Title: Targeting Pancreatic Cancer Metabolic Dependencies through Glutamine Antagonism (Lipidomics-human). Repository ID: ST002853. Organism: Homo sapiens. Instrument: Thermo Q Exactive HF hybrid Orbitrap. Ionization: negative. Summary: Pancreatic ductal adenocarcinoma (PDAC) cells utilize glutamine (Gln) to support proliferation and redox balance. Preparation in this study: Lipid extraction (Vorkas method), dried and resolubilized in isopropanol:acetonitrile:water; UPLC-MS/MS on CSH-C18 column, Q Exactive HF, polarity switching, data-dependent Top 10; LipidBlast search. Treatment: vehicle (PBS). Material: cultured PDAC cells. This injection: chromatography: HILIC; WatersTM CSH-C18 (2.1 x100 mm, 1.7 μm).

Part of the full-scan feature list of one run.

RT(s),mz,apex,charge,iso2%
1713,125.8987,2.5e4,-,-
1714,154.9584,3.8e4,-,-
1716,121.5294,2.2e4,-,-
1717,172.9696,4.2e4,-,-
1721,107.9328,3.9e4,-,-
1721,94.9966,3.4e4,-,-
1721,91.0051,2.5e4,-,-
1723,90.9853,4.9e4,-,-
1723,154.9587,3.9e4,-,-
1723,93.0175,2.3e4,-,-
1723,121.5299,1.9e4,-,-
1724,172.9569,2.6e4,-,-
1724,125.8987,1.9e4,-,-
1725,121.4864,2.1e4,-,-
1730,90.9545,9.5e4,-,-
1730,94.9750,2.7e4,-,-
1730,121.4885,2.0e4,-,-
1732,90.9859,9.4e4,-,-
1732,95.0081,2.6e4,-,-
1732,91.0362,2.4e4,-,-
1736,90.9855,8.3e4,-,-
1736,168.9603,5.4e4,-,-
1736,121.5309,2.1e4,-,-
1738,96.9760,3.8e4,-,-
1738,93.0175,2.5e4,-,-
1741,172.9572,2.4e4,-,-
1742,90.9548,8.4e4,-,-
1742,140.9647,2.2e4,-,-
1743,125.8988,2.3e4,-,-
1746,132.9830,2.3e4,1,-
1748,121.5276,2.0e4,-,-
1750,121.4848,2.2e4,-,-
1750,121.5294,2.0e4,-,-
1752,94.9631,9.7e4,-,-
1752,172.9571,2.7e4,-,-
1753,206.9514,1.9e4,-,-
1757,172.9694,3.9e4,-,-
1757,121.5283,2.0e4,-,-
1760,90.9859,9.8e4,-,-
1760,95.0084,2.6e4,-,-
1760,91.0365,2.5e4,-,-
1763,90.9854,5.4e4,-,-
1764,90.9545,9.8e4,-,-
1766,112.9843,2.2e4,-,-
1766,121.4848,2.1e4,-,-
1770,121.4857,2.1e4,-,-
1770,188.9052,2.0e4,-,-
1770,121.5291,1.9e4,-,-
1773,172.9571,2.6e4,-,-
1775,121.5306,2.1e4,-,-
1781,94.9631,1.1e5,-,-
1781,91.0368,2.0e4,-,-
1785,94.9962,3.8e4,-,-
1785,91.0362,2.3e4,-,-
1785,121.5308,2.1e4,-,-
1785,91.0046,2.1e4,-,-
1786,90.9855,8.4e4,-,-
1789,91.0051,2.6e4,-,-
1790,93.0175,2.3e4,-,-
1792,172.9572,2.7e4,-,-
1793,90.9853,5.9e4,-,-
1796,121.5299,2.0e4,-,-
1796,121.4858,2.0e4,-,-
